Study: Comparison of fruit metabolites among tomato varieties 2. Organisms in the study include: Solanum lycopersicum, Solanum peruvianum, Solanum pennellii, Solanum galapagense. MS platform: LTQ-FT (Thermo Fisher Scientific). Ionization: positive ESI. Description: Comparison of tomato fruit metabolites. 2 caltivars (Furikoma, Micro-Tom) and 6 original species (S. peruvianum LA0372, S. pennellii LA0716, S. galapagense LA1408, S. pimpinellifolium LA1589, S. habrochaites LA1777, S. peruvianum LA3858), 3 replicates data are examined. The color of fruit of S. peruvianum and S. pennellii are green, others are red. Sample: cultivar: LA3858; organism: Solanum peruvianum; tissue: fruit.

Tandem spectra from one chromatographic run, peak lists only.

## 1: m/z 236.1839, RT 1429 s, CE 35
m/z,intensity
86.0830,100
87.1018,60
166.2079,12

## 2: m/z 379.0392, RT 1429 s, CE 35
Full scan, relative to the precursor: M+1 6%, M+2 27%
m/z,intensity
310.0053,30
310.9947,100

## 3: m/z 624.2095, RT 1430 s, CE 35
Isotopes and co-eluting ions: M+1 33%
m/z,intensity
300.1058,100
462.1437,7

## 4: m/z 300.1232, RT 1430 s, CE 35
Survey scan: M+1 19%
m/z,intensity
147.0409,100
163.1363,5

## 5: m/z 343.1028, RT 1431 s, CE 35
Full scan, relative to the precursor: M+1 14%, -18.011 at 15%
m/z,intensity
151.0820,3
163.0614,29
181.0562,8
254.0781,29
273.9468,6
275.1507,5
297.3241,4
306.9810,4
314.8986,4
325.1187,100

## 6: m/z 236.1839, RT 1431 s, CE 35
m/z,intensity
86.1011,100
87.0850,57
166.1823,9

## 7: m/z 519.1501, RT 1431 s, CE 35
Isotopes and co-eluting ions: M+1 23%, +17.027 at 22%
m/z,intensity
269.1309,13
325.0870,24
382.1085,15
398.1527,33
437.4966,29
458.4135,45
481.7571,19
497.1932,15
501.0839,100
504.7562,13

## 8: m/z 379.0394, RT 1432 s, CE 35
m/z,intensity
309.9579,31
310.9695,100

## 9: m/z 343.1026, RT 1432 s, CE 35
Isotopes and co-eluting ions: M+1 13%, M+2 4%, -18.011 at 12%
m/z,intensity
130.1450,3
163.0432,35
181.0224,4
254.1851,15
275.0473,4
285.0372,3
308.2331,3
315.9037,3
325.1361,100
325.8943,3

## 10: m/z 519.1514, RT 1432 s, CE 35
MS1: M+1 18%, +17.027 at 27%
m/z,intensity
325.2167,35
339.3533,15
398.1420,24
458.3328,63
465.3807,14
487.8325,14
496.2093,15
500.5043,35
501.3182,100
510.4175,36

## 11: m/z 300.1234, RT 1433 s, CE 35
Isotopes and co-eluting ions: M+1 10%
m/z,intensity
147.0814,100
163.1217,5

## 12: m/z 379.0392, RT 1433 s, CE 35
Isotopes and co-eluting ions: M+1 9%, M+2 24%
m/z,intensity
310.0110,32
311.0149,100

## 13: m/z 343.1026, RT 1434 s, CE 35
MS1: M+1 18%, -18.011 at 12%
m/z,intensity
163.1540,19
180.9775,9
254.1282,12
297.1057,7
307.1682,5
311.2402,5
314.3533,4
324.9828,100
325.6642,4
326.3035,4

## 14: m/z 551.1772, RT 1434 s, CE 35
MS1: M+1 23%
m/z,intensity
175.1076,8
207.0697,100
225.1161,2
324.2305,2
351.2205,3
367.8658,4
369.0297,27

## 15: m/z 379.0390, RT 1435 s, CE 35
m/z,intensity
309.9057,29
310.9315,100

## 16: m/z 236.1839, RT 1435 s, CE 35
m/z,intensity
86.0490,100
87.0729,58
166.0808,12

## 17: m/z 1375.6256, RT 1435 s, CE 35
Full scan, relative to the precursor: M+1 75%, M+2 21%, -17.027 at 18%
m/z,intensity
1213.9052,100
1315.0659,26

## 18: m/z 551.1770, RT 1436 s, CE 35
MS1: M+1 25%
m/z,intensity
175.0217,9
207.1706,100
225.0308,3
351.1322,5
368.3885,10
369.1072,24

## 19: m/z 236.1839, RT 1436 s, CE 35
m/z,intensity
86.0991,100
87.0674,55
166.1189,11

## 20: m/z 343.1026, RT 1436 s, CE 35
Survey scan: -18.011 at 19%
m/z,intensity
163.0932,28
181.0824,4
254.2083,7
267.1134,4
274.1034,16
275.0708,11
308.3679,4
313.9048,5
321.1885,5
325.0665,100

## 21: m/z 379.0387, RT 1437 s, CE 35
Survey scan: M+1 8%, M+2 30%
m/z,intensity
309.9532,30
310.9569,100

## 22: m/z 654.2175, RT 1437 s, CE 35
m/z,intensity
300.1093,3
316.0956,100
321.1468,3
330.1216,78
338.9489,5
491.9577,6
593.2981,9

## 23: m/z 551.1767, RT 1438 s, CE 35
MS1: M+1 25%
m/z,intensity
175.0501,10
207.1728,100
225.1080,2
324.3279,4
351.2228,4
367.8935,2
368.9235,31
505.5333,3
533.1526,3

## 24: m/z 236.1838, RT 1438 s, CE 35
m/z,intensity
86.0690,100
87.1212,61
166.1909,10

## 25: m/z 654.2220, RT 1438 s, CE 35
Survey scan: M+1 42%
m/z,intensity
316.0813,42
330.1158,100
338.9820,2
492.1004,5
593.3954,11
594.4111,3

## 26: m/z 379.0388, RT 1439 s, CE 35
m/z,intensity
309.9835,29
310.9381,100

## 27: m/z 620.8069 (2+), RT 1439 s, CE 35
m/z,intensity
409.2402,23
455.2744,41
473.2429,15
499.1099,16
501.2684,20
502.2448,18
557.6848,13
584.3959,29
602.0591,100
603.3782,19

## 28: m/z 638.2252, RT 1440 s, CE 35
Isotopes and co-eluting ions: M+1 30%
m/z,intensity
284.2339,10
314.1835,100
330.3218,3
356.2119,2
476.1116,8
619.6865,3

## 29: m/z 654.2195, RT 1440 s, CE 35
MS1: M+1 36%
m/z,intensity
316.1359,12
330.1429,100
492.2020,4
593.3919,11
594.4607,3

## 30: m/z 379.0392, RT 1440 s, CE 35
m/z,intensity
310.1455,39
311.0288,100

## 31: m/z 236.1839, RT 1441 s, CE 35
m/z,intensity
86.1072,100
87.1306,54
166.1565,10

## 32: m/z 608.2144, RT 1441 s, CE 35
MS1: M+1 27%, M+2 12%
m/z,intensity
284.1830,100
300.2714,3
324.9976,3
363.1752,7
395.2629,64
396.3123,16
397.2533,7
436.3324,3
446.0211,7
448.3123,17

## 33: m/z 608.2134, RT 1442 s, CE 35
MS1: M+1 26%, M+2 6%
m/z,intensity
284.0931,100
363.2625,3
395.2095,35
396.2905,10
397.2343,2
446.1440,7
448.1797,4

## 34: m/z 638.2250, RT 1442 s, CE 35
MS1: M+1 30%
m/z,intensity
284.1894,4
314.1572,100
324.7366,3
476.2294,7
577.3807,5

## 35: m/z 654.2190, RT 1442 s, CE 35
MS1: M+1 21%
m/z,intensity
316.2347,5
324.9417,2
330.2241,100
492.1635,4
593.4092,5

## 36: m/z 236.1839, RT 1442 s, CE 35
m/z,intensity
86.0940,100
87.1043,56
166.1868,10

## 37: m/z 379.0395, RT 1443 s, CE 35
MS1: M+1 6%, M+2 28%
m/z,intensity
310.0084,31
310.9897,100

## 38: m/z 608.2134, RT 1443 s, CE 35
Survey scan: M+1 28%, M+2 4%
m/z,intensity
284.1442,100
324.9194,3
395.3051,13
396.3036,3
446.1651,5

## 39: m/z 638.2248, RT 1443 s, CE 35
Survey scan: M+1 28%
m/z,intensity
314.2363,100
324.8832,3
476.1891,9
577.4968,2
620.2534,2

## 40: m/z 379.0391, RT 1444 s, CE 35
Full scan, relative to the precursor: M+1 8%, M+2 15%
m/z,intensity
309.9681,30
310.9378,100

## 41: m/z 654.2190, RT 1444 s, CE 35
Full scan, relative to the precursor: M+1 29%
m/z,intensity
316.2429,12
325.0788,3
330.1425,100
492.1438,10
593.3627,6

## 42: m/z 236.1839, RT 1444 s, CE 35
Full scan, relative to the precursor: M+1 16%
m/z,intensity
86.0966,100
87.1185,56
166.1978,13

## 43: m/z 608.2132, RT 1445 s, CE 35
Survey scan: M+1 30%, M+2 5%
m/z,intensity
284.1757,100
325.0007,3
395.2783,16
396.3542,4
446.1557,5

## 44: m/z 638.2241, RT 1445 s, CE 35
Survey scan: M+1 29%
m/z,intensity
284.2564,4
314.1714,100
324.7975,3
476.0703,9
548.1855,3
577.5043,6
578.3398,2
619.8884,5

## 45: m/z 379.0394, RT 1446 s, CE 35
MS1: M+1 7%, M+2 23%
m/z,intensity
309.9983,30
310.9908,100

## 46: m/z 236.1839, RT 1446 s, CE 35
m/z,intensity
86.1056,100
87.1870,56
166.0958,11

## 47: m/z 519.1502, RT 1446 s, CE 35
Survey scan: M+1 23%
m/z,intensity
283.2537,19
324.1462,16
361.1682,20
437.6868,18
458.5326,50
481.8989,17
483.2747,14
500.1182,44
501.1781,100
502.3799,29

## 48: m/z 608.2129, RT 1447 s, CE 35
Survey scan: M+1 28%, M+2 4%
m/z,intensity
284.0986,100
325.0690,3
363.1730,4
395.2365,52
396.2350,13
397.2908,4
436.1835,2
446.1632,6
448.1890,12
577.3107,2

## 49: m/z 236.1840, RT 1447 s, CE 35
m/z,intensity
86.1121,100
87.1124,57
166.1634,13

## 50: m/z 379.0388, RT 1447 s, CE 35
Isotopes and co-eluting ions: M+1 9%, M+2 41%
m/z,intensity
309.9878,32
310.9927,100

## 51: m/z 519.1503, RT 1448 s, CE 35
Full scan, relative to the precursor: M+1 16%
m/z,intensity
177.0450,77
343.1981,40
350.2137,33
357.0574,37
438.1876,33
458.3981,100
475.1418,37
497.0027,39
500.4971,43
501.3516,91

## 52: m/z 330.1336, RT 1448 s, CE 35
m/z,intensity
145.0287,4
177.0969,100

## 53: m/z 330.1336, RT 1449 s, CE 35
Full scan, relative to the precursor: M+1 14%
m/z,intensity
145.1310,5
177.0839,100

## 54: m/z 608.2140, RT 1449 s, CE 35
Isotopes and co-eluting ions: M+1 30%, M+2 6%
m/z,intensity
195.0537,5
284.2163,29
363.3133,9
368.1829,5
395.2206,100
396.2424,27
397.2045,20
436.2027,5
448.1926,37
577.4389,8

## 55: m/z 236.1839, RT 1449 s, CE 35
m/z,intensity
87.1119,100
166.1855,17

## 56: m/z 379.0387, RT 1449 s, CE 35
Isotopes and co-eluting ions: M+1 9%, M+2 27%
m/z,intensity
309.9830,31
310.9622,100

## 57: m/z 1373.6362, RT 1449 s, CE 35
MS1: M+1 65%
m/z,intensity
474.4643,100

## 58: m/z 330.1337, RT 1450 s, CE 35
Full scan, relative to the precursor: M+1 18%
m/z,intensity
145.1465,5
177.0632,100

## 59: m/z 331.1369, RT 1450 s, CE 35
m/z,intensity
145.0288,5
146.0942,4
177.0858,81
178.0894,100

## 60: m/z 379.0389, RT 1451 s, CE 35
m/z,intensity
310.1430,41
310.9958,100

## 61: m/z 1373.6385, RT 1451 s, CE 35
m/z,intensity
987.4294,100
1226.4116,21

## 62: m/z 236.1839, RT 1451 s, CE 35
m/z,intensity
86.1022,100
87.0944,53
166.1626,11

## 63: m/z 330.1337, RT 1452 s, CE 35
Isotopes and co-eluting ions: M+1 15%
m/z,intensity
145.1149,4
177.0764,100

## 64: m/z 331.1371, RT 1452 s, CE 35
m/z,intensity
145.0720,5
146.1032,5
177.0656,83
178.0873,100

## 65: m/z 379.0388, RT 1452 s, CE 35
m/z,intensity
309.9508,29
310.9521,100

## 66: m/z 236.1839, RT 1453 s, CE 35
m/z,intensity
86.0991,100
87.1019,61
166.1233,9

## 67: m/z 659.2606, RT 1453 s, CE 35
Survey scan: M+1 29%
m/z,intensity
330.1533,100
436.2016,8
444.8752,4
447.2485,8
522.8853,4
543.5016,5
549.0275,27
623.1810,15
627.3620,6
641.2253,67

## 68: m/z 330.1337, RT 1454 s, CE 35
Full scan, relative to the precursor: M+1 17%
m/z,intensity
145.1603,5
177.0745,100

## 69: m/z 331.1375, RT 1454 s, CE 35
m/z,intensity
145.0836,5
146.0419,5
177.0721,79
178.0845,100

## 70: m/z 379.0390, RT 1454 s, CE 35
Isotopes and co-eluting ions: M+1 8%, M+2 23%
m/z,intensity
310.0038,33
310.9805,100

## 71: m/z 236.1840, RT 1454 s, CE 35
m/z,intensity
86.0700,100
87.1044,57
166.1387,12

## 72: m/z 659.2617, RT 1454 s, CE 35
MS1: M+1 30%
m/z,intensity
330.2044,100
336.1129,7
436.1549,13
489.5321,5
513.1302,7
535.9077,7
549.4103,20
623.1671,27
627.1642,8
641.1711,97

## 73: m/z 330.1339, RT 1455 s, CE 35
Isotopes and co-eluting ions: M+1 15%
m/z,intensity
145.0558,5
177.0973,100

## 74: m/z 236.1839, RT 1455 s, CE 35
m/z,intensity
86.0957,100
87.0992,59
166.1726,13

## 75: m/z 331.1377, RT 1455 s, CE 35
m/z,intensity
145.0543,5
146.1028,4
177.0738,82
178.0751,100

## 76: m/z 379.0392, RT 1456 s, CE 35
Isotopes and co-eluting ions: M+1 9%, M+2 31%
m/z,intensity
310.0534,41
310.9803,100

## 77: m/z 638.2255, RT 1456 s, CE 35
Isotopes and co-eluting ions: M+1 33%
m/z,intensity
300.1196,5
314.1355,100
476.2470,6

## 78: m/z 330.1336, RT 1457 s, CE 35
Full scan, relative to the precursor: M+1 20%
m/z,intensity
145.0709,5
177.0519,100

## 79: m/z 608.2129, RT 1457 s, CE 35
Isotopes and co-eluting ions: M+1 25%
m/z,intensity
284.1389,100
325.1934,3
363.2402,3
395.2134,33
396.2369,8
446.1224,13
448.2512,6
470.8422,5

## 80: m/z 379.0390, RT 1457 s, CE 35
m/z,intensity
310.0048,30
310.9752,100

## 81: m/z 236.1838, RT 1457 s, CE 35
m/z,intensity
86.0911,100
87.1226,56
166.0973,13

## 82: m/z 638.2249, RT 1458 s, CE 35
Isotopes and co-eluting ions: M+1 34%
m/z,intensity
314.1645,100
476.1346,4

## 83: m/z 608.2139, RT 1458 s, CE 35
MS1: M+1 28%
m/z,intensity
284.1249,100
324.9994,3
395.2143,17
396.2062,5
446.1251,10
470.9465,6

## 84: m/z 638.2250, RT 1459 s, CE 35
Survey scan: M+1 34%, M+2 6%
m/z,intensity
314.1656,100
476.0369,5

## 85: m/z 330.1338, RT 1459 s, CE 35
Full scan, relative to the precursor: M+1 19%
m/z,intensity
145.1148,5
177.0968,100

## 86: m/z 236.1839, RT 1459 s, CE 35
m/z,intensity
81.0486,2
151.1835,12
166.1793,100
180.0621,5
221.1748,3

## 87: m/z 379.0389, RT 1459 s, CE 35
m/z,intensity
309.9637,30
310.9687,100

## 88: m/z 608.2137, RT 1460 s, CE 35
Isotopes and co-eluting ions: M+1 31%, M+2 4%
m/z,intensity
284.1340,100
325.0966,3
395.2427,20
396.2470,5
446.1507,11
448.1851,4
470.9645,5

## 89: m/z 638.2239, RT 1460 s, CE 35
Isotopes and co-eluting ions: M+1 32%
m/z,intensity
314.1388,100
476.1652,5

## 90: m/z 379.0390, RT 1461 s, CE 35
m/z,intensity
310.0680,43
310.9414,100

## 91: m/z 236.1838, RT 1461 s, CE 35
m/z,intensity
86.0931,100
87.1969,54
166.1314,11

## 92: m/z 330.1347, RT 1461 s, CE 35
m/z,intensity
145.1331,5
177.0672,100

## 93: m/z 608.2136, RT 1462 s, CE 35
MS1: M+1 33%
m/z,intensity
284.1155,100
325.0472,3
363.1879,5
395.2719,50
396.3052,16
397.3027,5
436.2321,4
446.0972,10
448.2161,15
471.1499,4

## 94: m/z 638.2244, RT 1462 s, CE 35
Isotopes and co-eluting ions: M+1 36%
m/z,intensity
314.1727,100
476.2042,4

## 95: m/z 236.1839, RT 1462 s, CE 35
m/z,intensity
166.1191,100
179.9492,4
190.2153,2
190.8936,5
221.1062,4

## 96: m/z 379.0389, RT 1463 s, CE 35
m/z,intensity
309.9299,29
310.9188,100

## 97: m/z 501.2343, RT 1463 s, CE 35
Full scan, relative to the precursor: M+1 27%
m/z,intensity
271.1115,15
277.2689,18
305.2543,15
339.2600,20
380.2582,84
412.2106,95
436.7200,26
458.2592,15
463.3864,44
483.2511,100

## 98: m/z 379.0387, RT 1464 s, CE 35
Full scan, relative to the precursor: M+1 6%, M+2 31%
m/z,intensity
309.9824,31
310.9651,100

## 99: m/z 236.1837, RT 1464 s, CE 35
m/z,intensity
86.0810,100
166.2013,13

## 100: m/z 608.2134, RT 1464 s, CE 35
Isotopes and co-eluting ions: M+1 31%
m/z,intensity
284.1396,56
363.2715,9
395.2141,100
396.2360,25
397.2222,10
436.1803,5
446.2415,7
448.2810,28
575.2612,5
577.2818,6

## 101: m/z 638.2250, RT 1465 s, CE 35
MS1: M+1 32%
m/z,intensity
300.2524,5
314.1377,100
475.9999,6

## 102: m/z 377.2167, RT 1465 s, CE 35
m/z,intensity
307.9973,30
308.9877,100

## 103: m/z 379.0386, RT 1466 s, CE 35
m/z,intensity
310.0078,28
310.9718,100

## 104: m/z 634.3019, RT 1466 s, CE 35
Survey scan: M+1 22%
m/z,intensity
323.2659,2
366.2676,3
367.3226,5
469.2822,18
487.2621,100
505.1398,2
598.2220,17
616.1841,6

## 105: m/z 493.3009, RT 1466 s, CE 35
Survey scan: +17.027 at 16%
m/z,intensity
281.1205,29
295.2711,23
313.1723,31
333.0889,25
356.6808,33
385.3225,21
457.2140,30
475.2138,100
476.5208,65
483.9679,69

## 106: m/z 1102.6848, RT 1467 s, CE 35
m/z,intensity
485.3555,17
486.2791,15
608.3738,8
647.4449,14
648.3258,21
665.2536,67
666.3208,100
892.4271,11
1044.3654,19
1084.5736,39

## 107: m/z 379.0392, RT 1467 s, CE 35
m/z,intensity
309.9633,31
311.0500,100

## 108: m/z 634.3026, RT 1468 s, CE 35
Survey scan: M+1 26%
m/z,intensity
366.2555,3
367.2444,6
469.3356,18
487.2542,100
559.3376,2
598.2508,15
616.2991,5

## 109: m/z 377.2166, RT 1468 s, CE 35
m/z,intensity
307.9844,31
308.9568,100

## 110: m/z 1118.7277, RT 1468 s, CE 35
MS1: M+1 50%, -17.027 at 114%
m/z,intensity
458.1694,37
485.2319,30
501.3487,35
732.5900,100
866.8627,52
938.5363,43
955.9296,42
1030.3727,26
1082.5454,59
1083.4401,20

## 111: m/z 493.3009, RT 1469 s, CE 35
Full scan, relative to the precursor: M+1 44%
m/z,intensity
313.2101,35
359.3635,37
370.9717,31
394.4161,36
429.3138,73
457.3911,42
460.8884,52
474.9913,100
476.2663,37
484.1782,67

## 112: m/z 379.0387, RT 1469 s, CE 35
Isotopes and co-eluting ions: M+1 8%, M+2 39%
m/z,intensity
310.0483,32
310.9772,100

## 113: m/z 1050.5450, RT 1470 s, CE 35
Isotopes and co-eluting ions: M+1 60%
m/z,intensity
414.4995,3
432.5223,5
576.3873,6
594.4601,10
738.4535,6
756.4624,7
888.4213,10
900.4536,13
918.5059,100
1032.5646,35

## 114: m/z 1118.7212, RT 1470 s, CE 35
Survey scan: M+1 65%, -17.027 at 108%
m/z,intensity
443.3439,66
516.4795,40
558.4325,34
669.9655,53
686.1877,46
795.3883,28
882.1193,23
942.4249,73
956.7756,100
1044.5156,22

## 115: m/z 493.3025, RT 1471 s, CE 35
m/z,intensity
356.2270,37
371.2913,41
373.1032,34
403.0454,51
414.1866,53
425.2715,55
449.1027,40
462.6983,36
474.7998,100
475.9871,87

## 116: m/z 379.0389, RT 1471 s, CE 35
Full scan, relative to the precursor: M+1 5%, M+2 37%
m/z,intensity
309.9689,32
310.9342,100

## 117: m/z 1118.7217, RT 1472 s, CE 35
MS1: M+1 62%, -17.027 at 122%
m/z,intensity
580.4138,95
590.3126,87
938.1643,15
944.2427,50
1058.6768,100
1074.4049,36
1082.4546,47

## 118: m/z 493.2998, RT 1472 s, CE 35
m/z,intensity
326.1819,32
331.3233,22
358.3001,32
363.8116,43
412.3220,24
462.0575,24
465.3250,34
475.2159,100
484.0679,63
485.0263,22
